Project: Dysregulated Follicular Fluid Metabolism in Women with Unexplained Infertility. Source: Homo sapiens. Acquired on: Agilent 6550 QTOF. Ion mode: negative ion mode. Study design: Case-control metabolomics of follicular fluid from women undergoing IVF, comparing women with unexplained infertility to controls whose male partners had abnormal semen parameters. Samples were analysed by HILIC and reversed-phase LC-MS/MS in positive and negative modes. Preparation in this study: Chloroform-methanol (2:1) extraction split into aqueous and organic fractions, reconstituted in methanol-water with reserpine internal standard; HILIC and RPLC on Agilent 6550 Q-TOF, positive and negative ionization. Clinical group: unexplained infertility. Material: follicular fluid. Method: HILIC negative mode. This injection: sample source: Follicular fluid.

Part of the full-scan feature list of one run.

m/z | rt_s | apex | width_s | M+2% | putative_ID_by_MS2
959.8194 | 49 | 2.8e3 | 17 | - |
602.9123 | 49 | 2.1e3 | 17 | - |
993.3075 | 49 | 1.2e3 | 17 | - |
316.9481 | 55 | 4.7e5 | 21 | 2 |
248.9605 | 55 | 4.3e5 | 21 | 1 |
384.9357 | 55 | 3.5e5 | 21 | 2 |
452.9233 | 55 | 3.2e5 | 21 | 3 |
112.9852 | 55 | 3.0e5 | 21 | 2 |
520.9109 | 55 | 2.7e5 | 21 | 3 |
180.9724 | 55 | 9.2e4 | 21 | - |
928.8354 | 55 | 8.4e4 | 21 | - |
826.8530 | 55 | 3.5e4 | 17 | - |
604.8708 | 55 | 2.2e4 | 21 | - |
536.8838 | 55 | 2.0e4 | 21 | - |
690.8782 | 55 | 1.6e4 | 17 | - |
672.8579 | 55 | 1.5e4 | 21 | - |
468.8961 | 55 | 1.3e4 | 21 | - |
740.8456 | 55 | 1.3e4 | 17 | - |
154.0611 | 55 | 1.2e4 | 21 | - |
929.3360 | 55 | 1.2e4 | 17 | - |
895.3420 | 55 | 1.2e4 | 17 | - |
861.3488 | 55 | 1.2e4 | 17 | - |
808.8329 | 55 | 1.1e4 | 17 | - |
827.3534 | 55 | 9.9e3 | 17 | - |
400.9079 | 55 | 9.4e3 | 17 | - |
800.8451 | 55 | 9.2e3 | 17 | - |
332.9209 | 55 | 6.2e3 | 21 | - |
725.3727 | 55 | 5.9e3 | 17 | - |
698.8662 | 55 | 4.1e3 | 17 | - |
835.8431 | 55 | 2.1e3 | 17 | - |
466.9371 | 55 | 1.8e3 | 17 | - |
398.9498 | 55 | 1.8e3 | 33 | - |
713.0032 | 58 | 3.2e4 | 10 | - |
645.0152 | 58 | 2.8e4 | 10 | - |
577.0285 | 58 | 2.5e4 | 10 | - |
848.9774 | 58 | 2.0e4 | 10 | - |
237.0915 | 62 | 6.7e5 | 19 | 4 |
305.0787 | 62 | 1.7e5 | 14 | - |
441.0536 | 62 | 4.4e4 | 14 | - |
373.0656 | 62 | 3.4e4 | 14 | - |
509.0408 | 62 | 3.3e4 | 10 | - |
198.0735 | 62 | 1.7e4 | 12 | - |
184.0582 | 62 | 1.2e4 | 12 | - |
417.0111 | 62 | 1.2e4 | 16 | - |
484.9994 | 62 | 8.2e3 | 12 | - |
552.9844 | 62 | 7.2e3 | 12 | - |
499.0125 | 62 | 4.3e3 | 16 | - |
431.0239 | 62 | 3.8e3 | 16 | - |
634.9867 | 62 | 3.5e3 | 12 | - |
567.0005 | 62 | 3.2e3 | 16 | - |
145.0614 | 65 | 2.0e5 | 16 | - | C5H9N2O3-
213.0486 | 65 | 4.7e4 | 16 | - |
130.0866 | 65 | 3.3e4 | 16 | - |
127.0504 | 65 | 2.4e4 | 12 | - |
118.0500 | 65 | 2.4e4 | 16 | - |
116.0708 | 65 | 2.3e4 | 16 | - |
349.0236 | 65 | 1.3e4 | 16 | - |
295.0491 | 65 | 1.3e4 | 22 | - |
104.0348 | 65 | 1.2e4 | 12 | - |
417.1532 | 65 | 1.1e4 | 12 | - |
128.0350 | 65 | 9.3e3 | 12 | - |
281.0354 | 65 | 8.2e3 | 12 | - |
232.0574 | 65 | 7.7e3 | 16 | - |
131.0828 | 65 | 7.2e3 | 16 | - |
148.0432 | 65 | 6.7e3 | 12 | - |
114.0551 | 65 | 6.0e3 | 12 | - |
172.0214 | 65 | 5.6e3 | 12 | - |
297.0456 | 65 | 5.1e3 | 24 | - |
199.0335 | 65 | 4.1e3 | 16 | - |
386.0703 | 65 | 3.8e3 | 16 | - |
182.0431 | 65 | 3.2e3 | 12 | - |
542.9566 | 65 | 1.2e3 | 18 | - |
179.0551 | 70 | 3.0e4 | 16 | - |
164.0710 | 70 | 2.9e4 | 16 | - |
243.0610 | 70 | 2.0e4 | 12 | - | C9H11N2O6-
367.1038 | 70 | 1.7e4 | 14 | - |
113.0241 | 70 | 1.6e4 | 16 | - |
180.0651 | 70 | 1.4e4 | 16 | - | C9H10NO3-
203.0197 | 70 | 1.3e4 | 18 | - |
119.0347 | 70 | 1.0e4 | 16 | - |
325.1238 | 70 | 1.0e4 | 12 | - |
360.1267 | 70 | 9.1e3 | 12 | - |
292.1394 | 70 | 8.9e3 | 12 | - |
225.0610 | 70 | 8.7e3 | 18 | - |
298.1135 | 70 | 8.4e3 | 16 | - |
260.9982 | 70 | 8.3e3 | 20 | - |
131.0449 | 70 | 7.5e3 | 16 | - |
318.0786 | 70 | 6.6e3 | 18 | - |
278.1226 | 70 | 5.7e3 | 12 | - |
161.0444 | 70 | 5.4e3 | 16 | - |
101.0238 | 70 | 5.2e3 | 16 | - |
248.0531 | 70 | 5.1e3 | 16 | - |
242.0775 | 70 | 4.6e3 | 16 | - |
205.0171 | 70 | 4.3e3 | 16 | - |
346.1106 | 70 | 4.0e3 | 16 | - |
191.9943 | 70 | 3.6e3 | 12 | - |
181.0692 | 70 | 3.5e3 | 16 | - |
143.0351 | 70 | 3.4e3 | 12 | - |
257.0543 | 70 | 3.0e3 | 14 | - |
338.9950 | 70 | 3.0e3 | 16 | - |
